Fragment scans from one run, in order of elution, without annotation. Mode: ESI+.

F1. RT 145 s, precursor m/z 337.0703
178.078 = 0.23
179.083 = 0.10
180.091 = 0.04
189.071 = 0.17
190.079 = 0.07
191.084 = 0.06
205.066 = 0.07
207.081 = 0.19
208.084 = 0.05
217.074 = 0.09
219.083 = 0.06
235.080 = 0.19
245.063 = 0.07
247.075 = 0.08
250.058 = 0.05
263.072 = 0.81
264.075 = 0.14
291.067 = 0.30
292.070 = 0.05
302.059 = 0.05
319.063 = 1.00
320.069 = 0.17

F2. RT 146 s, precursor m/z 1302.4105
87.044 = 0.04
129.055 = 0.04
143.070 = 0.11
161.081 = 0.09
307.143 = 0.10
319.061 = 0.83
320.064 = 0.12
321.063 = 0.04
337.072 = 1.00
338.075 = 0.16

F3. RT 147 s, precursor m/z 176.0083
74.107 = 0.04
76.998 = 0.12
77.988 = 0.04
85.962 = 0.05
86.003 = 0.34
86.995 = 0.14
88.002 = 0.05
91.976 = 0.05
95.010 = 1.00
96.001 = 0.10
102.955 = 0.04
104.014 = 0.25
107.000 = 0.09
107.994 = 0.07
116.006 = 0.30
117.000 = 0.06
125.011 = 0.27
146.007 = 0.30

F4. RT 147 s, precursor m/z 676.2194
83.051 = 0.05
85.030 = 0.07
85.063 = 0.06
87.044 = 0.34
111.043 = 0.19
129.054 = 0.12
143.071 = 0.26
147.066 = 0.05
161.082 = 0.10
237.092 = 0.04
245.103 = 0.05
263.073 = 0.06
291.065 = 0.05
317.050 = 0.12
335.055 = 1.00
336.059 = 0.13
353.066 = 0.60
354.072 = 0.04

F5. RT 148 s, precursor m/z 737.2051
79.019 = 0.88
85.028 = 0.16
87.044 = 0.48
111.045 = 0.43
127.065 = 0.11
129.054 = 0.55
143.071 = 0.25
161.088 = 0.20
179.073 = 0.12
193.013 = 0.09
263.073 = 0.31
265.053 = 0.13
289.053 = 0.11
307.055 = 0.12
308.144 = 0.16
317.060 = 0.12
318.060 = 0.24
335.056 = 1.00
336.056 = 0.34
338.089 = 0.11
353.067 = 0.43
354.072 = 0.26

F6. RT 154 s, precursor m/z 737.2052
75.046 = 0.06
79.021 = 1.00
84.975 = 0.06
85.027 = 0.13
85.066 = 0.10
87.044 = 0.34
129.056 = 0.24
143.073 = 0.13
161.083 = 0.08
172.991 = 0.05
195.069 = 0.06
239.094 = 0.08
263.037 = 0.06
289.141 = 0.13
307.059 = 0.06
307.141 = 0.09
317.043 = 0.07
318.051 = 0.08
335.054 = 0.91
336.061 = 0.08
353.071 = 0.43
354.077 = 0.10

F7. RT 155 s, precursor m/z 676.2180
83.049 = 0.12
84.085 = 0.07
85.029 = 0.10
85.066 = 0.20
85.970 = 0.05
87.044 = 0.58
111.044 = 0.13
143.068 = 0.20
161.080 = 0.11
191.031 = 0.06
198.132 = 0.09
260.128 = 0.06
279.065 = 0.07
293.044 = 0.05
307.060 = 0.12
317.056 = 0.05
335.058 = 1.00
336.058 = 0.24
353.070 = 0.51
417.282 = 0.06
575.249 = 0.05
650.536 = 0.07

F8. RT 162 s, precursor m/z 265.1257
103.055 = 0.10
116.046 = 0.05
116.969 = 0.04
117.055 = 0.10
118.062 = 0.07
129.071 = 0.05
130.064 = 0.95
131.070 = 0.05
143.060 = 0.09
158.099 = 1.00
174.088 = 0.11
195.000 = 0.04
202.085 = 0.04
248.086 = 0.07
265.125 = 0.07

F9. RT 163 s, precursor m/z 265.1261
89.039 = 0.07
95.049 = 0.06
95.085 = 0.06
105.038 = 0.27
116.054 = 0.08
130.065 = 1.00
131.068 = 0.11
132.082 = 0.07
156.085 = 0.05
157.062 = 0.06
157.083 = 0.05
158.098 = 0.49
186.953 = 0.06
204.988 = 0.05

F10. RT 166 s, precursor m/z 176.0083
76.999 = 0.08
86.003 = 0.21
86.991 = 0.17
95.010 = 1.00
96.001 = 0.08
104.015 = 0.41
107.000 = 0.11
116.004 = 0.36
117.999 = 0.05
120.965 = 0.04
125.009 = 0.07
137.003 = 0.05
146.008 = 0.23

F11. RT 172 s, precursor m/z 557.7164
170.065 = 0.07
170.098 = 0.22
198.092 = 0.64
199.099 = 0.07
216.104 = 1.00
217.109 = 0.12
226.057 = 0.04
254.048 = 0.07
262.072 = 0.05
272.061 = 0.08
290.074 = 0.23
291.077 = 0.07
308.083 = 0.45
309.089 = 0.09
343.127 = 0.08
469.147 = 0.19
470.128 = 0.05
487.157 = 0.65
488.161 = 0.11
505.168 = 0.05

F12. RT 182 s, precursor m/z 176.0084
76.977 = 0.08
76.999 = 0.33
78.990 = 0.12
86.004 = 0.88
86.084 = 0.05
87.930 = 0.05
95.009 = 1.00
96.002 = 0.17
99.005 = 0.14
104.015 = 0.46
106.978 = 0.09
107.004 = 0.18
113.082 = 0.07
116.005 = 0.21
125.012 = 0.33

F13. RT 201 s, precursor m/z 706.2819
187.038 = 0.13
203.071 = 1.00
204.074 = 0.08
245.085 = 0.12

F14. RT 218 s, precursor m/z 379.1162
79.046 = 0.04
91.056 = 0.04
128.069 = 0.05
135.046 = 0.05
161.024 = 0.05
268.065 = 0.05
295.062 = 0.04
307.056 = 0.07
307.097 = 0.04
309.073 = 0.04
320.060 = 0.04
321.074 = 0.18
322.071 = 0.05
323.088 = 0.06
325.074 = 0.29
333.118 = 0.04
335.095 = 0.17
336.101 = 0.14
337.067 = 0.05
337.105 = 0.04
349.104 = 0.04
379.121 = 1.00

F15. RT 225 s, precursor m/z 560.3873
72.082 = 0.32
97.103 = 0.09
120.070 = 0.16
129.090 = 0.07
173.129 = 0.10
183.114 = 0.07
189.090 = 0.11
201.131 = 0.15
207.097 = 0.44
255.234 = 0.08
306.165 = 0.10
308.289 = 0.13
326.306 = 1.00
327.316 = 0.31
354.294 = 0.39
355.311 = 0.15
439.195 = 0.10
453.994 = 0.12
462.386 = 0.10
468.100 = 0.07
479.188 = 0.10
539.179 = 0.07

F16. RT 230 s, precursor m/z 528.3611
72.081 = 0.31
125.135 = 0.19
126.093 = 0.25
169.100 = 0.19
189.090 = 0.24
201.125 = 0.13
207.096 = 0.18
237.221 = 0.85
254.247 = 0.32
294.284 = 1.00
295.286 = 0.16
308.295 = 0.43
322.272 = 0.40
336.297 = 0.29
395.324 = 0.20
405.308 = 0.38
423.324 = 0.36
424.321 = 0.18
441.341 = 0.13
500.369 = 0.75
510.362 = 0.33
528.367 = 0.80

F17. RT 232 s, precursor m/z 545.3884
72.081 = 0.12
83.085 = 0.07
114.091 = 0.07
175.073 = 0.12
193.084 = 0.13
237.221 = 0.35
247.130 = 0.12
254.249 = 0.11
308.297 = 0.89
309.298 = 0.09
326.306 = 0.08
336.292 = 0.46
337.296 = 0.05
354.302 = 0.08
405.315 = 0.06
413.348 = 0.05
423.324 = 0.23
500.372 = 0.44
501.380 = 0.13
510.360 = 0.28
528.369 = 1.00
529.367 = 0.16

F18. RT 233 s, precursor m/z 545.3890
72.080 = 0.29
97.101 = 0.12
106.052 = 0.12
111.082 = 0.07
111.117 = 0.16
114.092 = 0.07
157.063 = 0.09
175.074 = 0.07
229.119 = 0.09
237.223 = 0.51
247.135 = 0.08
254.247 = 0.06
308.296 = 1.00
309.304 = 0.06
336.292 = 0.30
423.326 = 0.11
482.362 = 0.07
500.375 = 0.31
501.370 = 0.13
510.355 = 0.23
528.366 = 0.94
529.372 = 0.18

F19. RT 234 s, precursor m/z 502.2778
113.060 = 0.08
161.053 = 0.06
161.100 = 0.06
173.064 = 0.06
179.070 = 0.17
191.073 = 0.05
196.101 = 0.07
203.107 = 0.32
205.083 = 0.06
223.090 = 0.05
231.102 = 0.45
232.106 = 0.09
233.115 = 0.08
237.114 = 0.10
237.151 = 0.07
248.127 = 0.09
249.115 = 0.65
250.116 = 0.05
251.133 = 0.09
266.140 = 1.00
267.149 = 0.13
502.274 = 0.19

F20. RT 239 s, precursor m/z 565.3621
142.049 = 0.05
329.256 = 0.01
330.282 = 0.03
336.122 = 0.02
338.147 = 0.02
354.130 = 0.02
357.288 = 0.02
415.328 = 0.04
416.335 = 0.01
431.327 = 0.09
432.342 = 0.02
433.337 = 0.03
434.310 = 0.03
458.332 = 0.03
459.316 = 0.03
477.340 = 0.11
478.278 = 0.02
478.337 = 0.06
485.364 = 0.02
502.320 = 0.01
502.363 = 0.02
565.369 = 1.00

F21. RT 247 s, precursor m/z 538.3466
81.069 = 0.12
114.092 = 0.07
120.066 = 0.06
127.054 = 0.06
127.082 = 0.09
155.142 = 0.09
163.189 = 0.06
196.136 = 0.07
223.207 = 1.00
224.207 = 0.09
243.138 = 0.08
251.203 = 0.45
252.210 = 0.06
304.265 = 0.08
322.280 = 0.22
350.270 = 0.13
409.314 = 0.15
433.305 = 0.11
451.313 = 0.11
510.356 = 0.22
520.354 = 0.08
538.351 = 0.12

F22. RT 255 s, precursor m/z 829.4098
93.071 = 0.08
126.066 = 0.05
179.068 = 0.06
221.163 = 0.05
237.147 = 0.06
267.107 = 0.05
283.101 = 0.05
289.930 = 0.05
296.967 = 0.11
325.138 = 0.05
329.147 = 0.06
339.124 = 0.07
344.165 = 0.05
345.170 = 0.08
356.199 = 0.08
397.218 = 0.06
415.214 = 1.00
416.214 = 0.09
429.269 = 0.05
521.168 = 0.06
535.290 = 0.09
729.152 = 0.05

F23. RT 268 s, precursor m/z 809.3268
303.103 = 0.04
331.097 = 0.29
332.101 = 0.04
349.108 = 0.87
350.111 = 0.17
405.171 = 1.00
406.175 = 0.21

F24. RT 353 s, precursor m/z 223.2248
77.038 = 0.06
81.070 = 0.15
91.054 = 0.18
92.060 = 0.08
106.048 = 0.12
106.077 = 0.05
107.086 = 0.19
108.090 = 0.18
110.109 = 0.14
117.934 = 0.04
121.025 = 0.06
121.098 = 0.19
122.108 = 0.09
132.958 = 0.06
133.097 = 0.13
149.136 = 0.25
150.136 = 1.00
206.197 = 0.47

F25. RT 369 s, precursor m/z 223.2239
80.058 = 0.08
81.069 = 0.20
84.082 = 0.06
91.056 = 0.44
92.056 = 0.07
93.070 = 0.21
94.073 = 0.16
107.086 = 0.20
108.091 = 0.05
120.095 = 0.07
121.100 = 0.19
122.105 = 0.09
134.037 = 0.11
135.118 = 0.08
150.137 = 1.00
151.136 = 0.05
153.951 = 0.12
155.980 = 0.07
206.202 = 0.46

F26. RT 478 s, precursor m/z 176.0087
76.997 = 0.11
77.988 = 0.09
86.002 = 0.24
86.995 = 0.09
95.009 = 1.00
95.998 = 0.12
104.014 = 0.40
107.000 = 0.07
109.987 = 0.05
116.005 = 0.24
125.012 = 0.07
146.007 = 0.13

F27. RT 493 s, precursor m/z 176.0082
76.998 = 0.17
77.989 = 0.06
86.004 = 0.71
86.994 = 0.43
95.009 = 1.00
96.006 = 0.16
104.016 = 0.41
106.999 = 0.05
109.000 = 0.07
116.006 = 0.39
117.006 = 0.05
125.007 = 0.09
146.008 = 0.05
147.008 = 0.08

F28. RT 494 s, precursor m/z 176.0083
74.975 = 0.05
76.996 = 0.26
77.988 = 0.05
79.017 = 0.04
86.002 = 0.40
86.997 = 0.10
95.010 = 1.00
96.010 = 0.10
104.014 = 0.55
107.002 = 0.10
116.006 = 0.38
125.011 = 0.15
146.010 = 0.07

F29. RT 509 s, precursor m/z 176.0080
77.000 = 0.07
79.019 = 0.13
86.004 = 0.55
86.993 = 0.09
95.008 = 1.00
104.017 = 0.32
107.019 = 0.06
116.006 = 0.39
117.004 = 0.06
118.979 = 0.07
125.012 = 0.10
129.009 = 0.05
136.953 = 0.04
146.004 = 0.08

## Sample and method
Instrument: Maxis II HD Bruker q-TOF
Run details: run type: standard; material: 2-hydroxy-1-phenyl-5,6,7,8-tetrahydropyrrolizin-3-one
Project: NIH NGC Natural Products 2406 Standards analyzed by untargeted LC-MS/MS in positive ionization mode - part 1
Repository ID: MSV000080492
